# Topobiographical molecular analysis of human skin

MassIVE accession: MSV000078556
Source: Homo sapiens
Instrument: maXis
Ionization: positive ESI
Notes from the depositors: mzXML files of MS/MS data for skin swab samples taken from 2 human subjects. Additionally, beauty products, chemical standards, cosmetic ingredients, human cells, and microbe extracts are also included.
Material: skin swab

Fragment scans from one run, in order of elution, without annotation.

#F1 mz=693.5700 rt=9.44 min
    (685.016, 100)
    (685.522, 98)
    (117.091, 73)
    (173.155, 73)
    (686.023, 54)
    (115.111, 53)
    (227.202, 43)
    (175.130, 42)
    (269.719, 40)
    (328.766, 40)
    (691.513, 39)
    (365.132, 37)
    (687.492, 36)
    (231.199, 32)
    (691.550, 32)
    (327.760, 31)
    (687.984, 29)
    (309.281, 29)

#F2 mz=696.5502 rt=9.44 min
    (694.029, 100)
    (693.530, 74)
    (694.532, 39)
    (685.017, 12)
    (695.032, 10)
    (685.519, 10)
    (117.089, 8)
    (173.153, 6)
    (115.111, 5)
    (686.028, 5)
    (687.497, 4)
    (231.194, 3)
    (693.614, 3)
    (689.006, 3)
    (175.132, 3)
    (272.190, 3)
    (311.223, 3)
    (631.450, 3)

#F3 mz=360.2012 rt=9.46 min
    (163.076, 100)
    (105.032, 24)
    (107.967, 18)
    (164.078, 14)
    (123.940, 11)
    (190.897, 6)
    (191.004, 6)
    (120.064, 6)
    (153.087, 6)
    (192.941, 6)
    (327.157, 6)
    (292.950, 5)
    (299.189, 5)

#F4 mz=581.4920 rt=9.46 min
    (227.203, 100)
    (107.088, 66)
    (255.231, 59)
    (228.211, 55)
    (269.248, 49)
    (283.259, 48)
    (364.758, 44)
    (243.945, 38)
    (357.211, 38)
    (537.437, 38)
    (229.206, 37)
    (456.307, 37)
    (301.225, 36)
    (119.912, 34)
    (282.304, 34)
    (328.208, 34)
    (309.109, 31)
    (310.316, 31)

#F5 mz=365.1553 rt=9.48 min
    (319.301, 100)
    (244.102, 85)
    (151.094, 81)
    (123.938, 74)
    (243.099, 56)

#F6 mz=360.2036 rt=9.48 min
    (163.075, 100)
    (105.033, 27)
    (164.080, 16)
    (187.942, 12)
    (107.968, 8)
    (158.965, 7)
    (266.255, 7)
    (296.328, 7)
    (307.200, 6)
    (358.236, 6)
    (192.939, 5)

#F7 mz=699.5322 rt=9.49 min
    (696.512, 100)
    (696.012, 75)
    (697.013, 40)
    (697.516, 14)
    (173.154, 6)
    (687.998, 4)
    (115.111, 4)
    (698.015, 3)
    (695.533, 3)
    (231.195, 3)
    (371.241, 2)
    (688.501, 2)
    (429.278, 2)

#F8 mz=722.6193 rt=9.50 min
    (227.201, 100)
    (241.217, 88)
    (242.219, 15)
    (228.204, 12)
    (233.175, 11)
    (272.196, 10)
    (320.253, 10)
    (322.899, 10)
    (417.808, 10)
    (714.523, 10)
    (184.885, 9)
    (186.120, 9)
    (117.091, 9)
    (292.293, 8)
    (494.128, 8)
    (111.116, 8)
    (173.154, 8)
    (383.278, 8)

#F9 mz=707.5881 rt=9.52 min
    (365.136, 100)
    (704.494, 87)
    (227.201, 70)
    (366.136, 43)
    (704.999, 39)
    (703.994, 34)
    (281.246, 32)
    (705.983, 23)
    (397.387, 21)
    (255.235, 20)
    (536.714, 20)
    (700.519, 20)
    (705.505, 20)
    (174.167, 19)
    (333.230, 18)
    (687.489, 17)
    (159.133, 15)
    (228.200, 15)

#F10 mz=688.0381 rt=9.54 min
    (685.017, 100)
    (173.152, 97)
    (685.517, 47)
    (231.197, 46)
    (269.720, 34)
    (117.093, 33)
    (357.283, 31)
    (686.019, 31)
    (686.536, 28)
    (415.323, 25)
    (365.781, 23)
    (426.312, 22)
    (298.742, 20)
    (414.814, 19)
    (684.516, 18)
    (405.319, 17)
    (299.243, 16)
    (371.238, 16)

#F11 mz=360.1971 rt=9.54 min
    (163.075, 100)
    (105.033, 39)
    (107.965, 19)
    (139.913, 9)
    (321.104, 7)
    (106.035, 7)
    (123.945, 7)
    (283.258, 7)
    (164.077, 6)
    (163.114, 5)

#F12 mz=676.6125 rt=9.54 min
    (227.199, 100)
    (283.264, 36)
    (365.134, 34)
    (241.214, 29)
    (337.103, 20)
    (175.131, 19)
    (366.136, 18)
    (112.087, 15)
    (233.178, 15)
    (674.615, 12)
    (242.213, 12)
    (291.217, 10)
    (652.416, 10)
    (339.121, 10)
    (125.096, 9)
    (214.156, 9)
    (284.266, 9)
    (311.887, 9)

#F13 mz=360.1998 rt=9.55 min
    (163.075, 100)
    (105.033, 28)
    (164.078, 13)
    (107.967, 12)
    (178.099, 4)
    (323.242, 4)
    (277.909, 3)

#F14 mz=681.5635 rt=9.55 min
    (227.200, 100)
    (365.134, 95)
    (241.212, 74)
    (678.553, 71)
    (679.550, 67)
    (117.091, 59)
    (115.110, 58)
    (173.153, 58)
    (231.191, 53)
    (233.177, 46)
    (284.266, 43)
    (679.014, 40)
    (678.493, 36)
    (242.221, 32)
    (366.135, 29)
    (234.177, 29)
    (349.248, 27)
    (291.219, 26)

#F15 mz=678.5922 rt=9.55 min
    (227.201, 100)
    (365.134, 37)
    (241.217, 27)
    (676.576, 18)
    (283.264, 16)
    (337.102, 15)
    (284.267, 11)
    (338.106, 9)
    (289.239, 8)
    (255.233, 8)
    (233.171, 8)
    (175.131, 8)
    (269.718, 7)
    (389.268, 7)
    (115.108, 7)
    (117.093, 6)
    (173.156, 6)
    (291.207, 6)

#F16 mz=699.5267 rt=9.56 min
    (696.511, 100)
    (696.009, 61)
    (697.013, 46)
    (697.512, 16)
    (173.154, 6)
    (687.993, 5)
    (371.244, 3)
    (688.497, 3)
    (698.016, 3)
    (115.111, 3)
    (117.090, 3)
    (687.496, 3)
    (369.261, 2)
    (695.549, 2)
    (621.423, 2)
    (387.269, 2)
    (485.339, 2)

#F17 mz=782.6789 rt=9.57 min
    (227.201, 100)
    (255.233, 79)
    (698.989, 33)
    (365.129, 31)
    (780.652, 30)
    (233.179, 27)
    (301.220, 27)
    (256.235, 25)
    (359.277, 23)
    (699.509, 23)
    (618.766, 18)
    (269.249, 18)
    (698.506, 17)
    (227.235, 16)
    (568.013, 16)
    (107.964, 16)
    (425.811, 16)
    (446.853, 16)

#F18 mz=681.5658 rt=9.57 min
    (337.102, 100)
    (365.136, 89)
    (173.153, 57)
    (241.217, 57)
    (227.204, 45)
    (679.560, 43)
    (366.133, 32)
    (269.717, 26)
    (679.518, 25)
    (678.545, 24)
    (663.442, 22)
    (231.196, 20)
    (369.792, 18)
    (447.282, 18)
    (117.139, 18)
    (233.178, 18)
    (679.022, 18)
    (228.208, 16)

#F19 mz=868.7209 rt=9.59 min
    (227.200, 100)
    (255.232, 88)
    (228.202, 22)
    (256.236, 14)
    (214.156, 9)
    (283.265, 7)
    (345.917, 7)
    (365.143, 7)
    (412.917, 7)
    (281.247, 6)
    (553.714, 6)
    (864.654, 6)
    (316.932, 5)
    (701.598, 5)
    (743.551, 5)
    (867.128, 5)

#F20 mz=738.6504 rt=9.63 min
    (255.231, 100)
    (227.200, 96)
    (736.573, 31)
    (269.244, 22)
    (228.206, 17)
    (722.570, 17)
    (256.243, 16)
    (299.709, 16)
    (177.113, 15)
    (304.228, 15)
    (343.904, 15)
    (269.719, 14)
    (659.984, 14)
    (735.361, 14)
    (133.089, 13)
    (380.935, 13)
    (115.113, 12)
    (118.095, 12)

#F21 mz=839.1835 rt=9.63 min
    (117.091, 100)
    (173.153, 97)
    (115.110, 85)
    (175.132, 51)
    (227.200, 51)
    (835.559, 51)
    (311.225, 43)
    (176.138, 42)
    (195.140, 42)
    (546.956, 42)
    (155.106, 39)
    (133.087, 37)
    (204.151, 36)
    (451.914, 36)
    (741.840, 36)
    (233.179, 34)
    (283.268, 33)
    (369.284, 33)

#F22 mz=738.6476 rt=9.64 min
    (255.233, 100)
    (227.200, 74)
    (365.138, 46)
    (328.763, 39)
    (228.201, 34)
    (269.245, 32)
    (233.174, 30)
    (256.236, 30)
    (721.572, 28)
    (552.279, 27)
    (269.271, 26)
    (395.024, 26)
    (735.497, 24)
    (155.146, 23)
    (231.192, 23)
    (263.199, 23)
    (175.129, 23)
    (736.105, 22)

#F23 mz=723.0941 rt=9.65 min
    (721.318, 100)
    (233.174, 83)
    (117.089, 60)
    (115.110, 59)
    (714.527, 52)
    (173.156, 48)
    (175.133, 47)
    (337.103, 47)
    (720.533, 45)
    (714.567, 34)
    (720.597, 30)
    (175.158, 29)
    (714.042, 28)
    (721.523, 28)
    (231.191, 27)
    (291.224, 27)
    (319.198, 27)
    (327.769, 27)

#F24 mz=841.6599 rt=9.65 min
    (838.631, 100)
    (839.138, 77)
    (839.635, 49)
    (840.151, 36)
    (173.155, 26)
    (115.111, 25)
    (117.090, 19)
    (227.200, 17)
    (429.272, 15)
    (838.130, 15)
    (838.952, 15)
    (228.202, 14)
    (233.179, 11)
    (837.165, 11)
    (839.805, 11)
    (502.030, 11)
    (583.387, 11)
    (137.106, 10)

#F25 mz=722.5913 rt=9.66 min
    (173.155, 100)
    (714.541, 95)
    (714.039, 93)
    (715.047, 81)
    (115.111, 77)
    (117.090, 72)
    (174.145, 53)
    (231.200, 47)
    (283.264, 45)
    (233.174, 41)
    (289.238, 40)
    (718.506, 39)
    (175.135, 38)
    (381.103, 37)
    (720.212, 37)
    (365.131, 36)
    (716.521, 35)
    (719.894, 33)

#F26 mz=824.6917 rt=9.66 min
    (255.231, 100)
    (227.200, 58)
    (256.234, 21)
    (228.207, 17)
    (283.261, 7)
    (125.098, 6)
    (133.080, 6)
    (822.672, 5)
    (269.715, 5)
    (290.227, 5)
    (444.842, 5)
    (612.919, 5)
    (123.114, 5)
    (229.221, 5)
    (807.994, 5)
    (95.086, 5)
    (257.246, 5)
    (550.066, 5)

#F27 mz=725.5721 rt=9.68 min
    (723.055, 100)
    (722.552, 83)
    (723.558, 43)
    (724.054, 15)
    (173.154, 11)
    (115.111, 6)
    (714.543, 5)
    (714.033, 4)
    (117.090, 4)
    (231.196, 3)
    (715.046, 3)
    (299.238, 3)
    (175.135, 2)
    (722.318, 2)
    (371.235, 2)
    (174.156, 2)

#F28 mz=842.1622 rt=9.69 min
    (839.133, 100)
    (838.638, 89)
    (839.641, 47)
    (173.152, 31)
    (840.140, 28)
    (840.626, 17)
    (117.091, 16)
    (227.201, 13)
    (177.114, 9)
    (369.263, 9)
    (270.725, 9)
    (174.157, 8)
    (543.389, 8)
    (289.240, 8)
    (388.277, 8)
    (562.398, 8)
    (831.141, 8)
    (839.282, 7)

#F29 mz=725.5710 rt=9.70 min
    (723.055, 100)
    (722.555, 80)
    (723.556, 33)
    (724.058, 12)
    (173.153, 11)
    (115.113, 6)
    (714.542, 6)
    (714.038, 5)
    (117.091, 4)
    (231.193, 3)
    (269.715, 3)
    (722.320, 2)
    (715.042, 2)
    (233.176, 2)

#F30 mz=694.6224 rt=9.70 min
    (255.231, 100)
    (227.200, 29)
    (692.620, 16)
    (256.235, 14)
    (173.155, 13)
    (687.499, 12)
    (269.249, 10)
    (381.106, 10)
    (233.175, 10)
    (108.086, 9)
    (266.285, 9)
    (691.519, 9)
    (189.181, 8)
    (227.245, 8)
    (339.114, 8)
    (117.094, 8)
    (554.379, 8)
    (608.748, 8)

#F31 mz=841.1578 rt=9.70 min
    (839.140, 100)
    (838.641, 86)
    (839.643, 66)
    (173.154, 25)
    (117.091, 17)
    (115.111, 13)
    (231.196, 13)
    (115.074, 8)
    (543.408, 8)
    (289.235, 6)
    (838.825, 6)
    (349.251, 6)
    (559.382, 6)
    (838.962, 5)
    (681.740, 5)
    (133.057, 5)
    (133.087, 5)
    (159.141, 5)

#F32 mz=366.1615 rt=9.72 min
    (243.099, 100)
    (163.151, 76)
    (189.162, 73)
    (364.228, 70)
    (105.069, 64)
    (167.992, 64)
    (267.158, 64)
    (175.953, 61)

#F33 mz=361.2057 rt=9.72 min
    (163.075, 100)
    (105.032, 36)
    (164.078, 26)
    (192.938, 8)
    (107.967, 8)
    (322.124, 8)
    (165.085, 7)
    (106.039, 6)
    (226.956, 5)

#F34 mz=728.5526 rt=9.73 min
    (725.532, 100)
    (725.030, 73)
    (726.033, 60)
    (726.535, 31)
    (173.153, 13)
    (727.037, 10)
    (243.174, 7)
    (115.111, 6)
    (272.196, 5)
    (371.237, 4)
    (117.091, 4)
    (232.199, 4)
    (725.153, 4)
    (185.137, 3)
    (724.546, 3)
    (369.259, 3)
    (174.158, 3)
    (724.927, 3)

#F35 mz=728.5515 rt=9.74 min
    (725.533, 100)
    (725.030, 72)
    (726.033, 60)
    (726.535, 17)
    (727.035, 7)
    (173.154, 7)
    (115.111, 4)
    (724.921, 4)
    (272.192, 3)
    (231.194, 3)
    (427.308, 3)
    (717.023, 3)
    (337.105, 3)
    (233.177, 3)
    (371.237, 3)
    (429.290, 3)
    (485.344, 3)
    (313.201, 2)

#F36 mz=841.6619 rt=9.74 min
    (838.637, 100)
    (839.136, 91)
    (839.639, 49)
    (840.144, 32)
    (173.154, 31)
    (117.089, 13)
    (115.110, 12)
    (233.177, 12)
    (545.362, 8)
    (174.154, 8)
    (175.133, 8)
    (231.194, 8)
    (347.279, 8)
    (830.625, 7)
    (299.245, 6)
    (600.413, 6)
    (185.132, 5)
    (232.199, 5)

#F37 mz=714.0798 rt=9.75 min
    (173.153, 100)
    (347.279, 72)
    (231.192, 54)
    (233.173, 53)
    (301.221, 50)
    (115.110, 43)
    (289.243, 43)
    (385.801, 43)
    (243.179, 42)
    (270.218, 42)
    (214.156, 38)
    (330.235, 37)
    (328.260, 35)
    (386.297, 32)
    (327.762, 30)
    (175.129, 29)
    (117.089, 28)
    (576.475, 26)

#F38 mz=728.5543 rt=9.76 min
    (725.533, 100)
    (725.031, 57)
    (726.033, 46)
    (726.534, 20)
    (727.039, 9)
    (173.155, 7)
    (115.114, 5)
    (231.196, 4)
    (214.157, 2)
    (716.527, 2)

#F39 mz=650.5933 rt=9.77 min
    (227.199, 100)
    (255.230, 84)
    (337.105, 55)
    (328.922, 31)
    (338.104, 25)
    (648.512, 24)
    (256.239, 21)
    (228.201, 19)
    (283.285, 19)
    (247.184, 17)
    (178.112, 17)
    (273.248, 17)
    (372.776, 17)
    (285.860, 16)
    (190.126, 15)
    (233.175, 15)
    (278.278, 15)
    (345.233, 15)

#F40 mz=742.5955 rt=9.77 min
    (738.594, 100)
    (739.601, 82)
    (541.378, 73)
    (256.238, 69)
    (740.570, 69)
    (228.205, 64)
    (513.340, 60)
    (279.191, 51)
    (327.776, 49)
    (101.087, 45)
    (123.943, 45)
    (307.291, 45)
    (514.355, 45)
    (255.089, 44)
    (299.248, 44)
    (184.894, 42)
    (230.213, 42)
    (328.752, 42)

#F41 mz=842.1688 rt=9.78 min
    (839.135, 100)
    (838.637, 62)
    (173.152, 51)
    (839.642, 34)
    (115.110, 23)
    (840.141, 21)
    (214.158, 20)
    (272.198, 20)
    (830.129, 17)
    (117.092, 17)
    (301.214, 17)
    (232.195, 16)
    (243.174, 15)
    (231.197, 15)
    (840.657, 14)
    (833.115, 13)
    (427.302, 13)
    (405.328, 12)

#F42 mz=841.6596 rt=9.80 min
    (838.633, 100)
    (839.137, 96)
    (839.637, 37)
    (231.194, 23)
    (840.134, 22)
    (175.132, 17)
    (115.111, 15)
    (173.153, 14)
    (117.091, 14)
    (255.230, 12)
    (227.200, 11)
    (228.202, 10)
    (232.203, 10)
    (174.157, 9)
    (429.287, 9)
    (487.319, 8)
    (831.121, 8)
    (369.261, 7)

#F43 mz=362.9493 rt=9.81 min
    (163.075, 100)
    (107.967, 51)
    (158.965, 49)
    (164.079, 28)
    (250.958, 28)
    (105.031, 23)
    (226.952, 23)

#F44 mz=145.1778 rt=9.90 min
    (100.112, 100)
    (116.971, 32)
    (131.963, 19)
    (121.967, 17)
    (118.962, 13)
    (133.956, 11)
    (123.094, 8)
    (120.971, 8)
    (123.964, 8)
    (126.966, 7)
    (128.961, 7)
    (130.963, 7)
    (99.966, 7)
    (115.964, 7)
    (127.968, 7)
    (131.998, 7)
    (89.105, 6)
    (117.954, 6)

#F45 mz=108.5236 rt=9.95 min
    (99.014, 100)
    (90.008, 72)
    (91.090, 34)
    (98.012, 34)
    (95.941, 32)
    (90.903, 26)
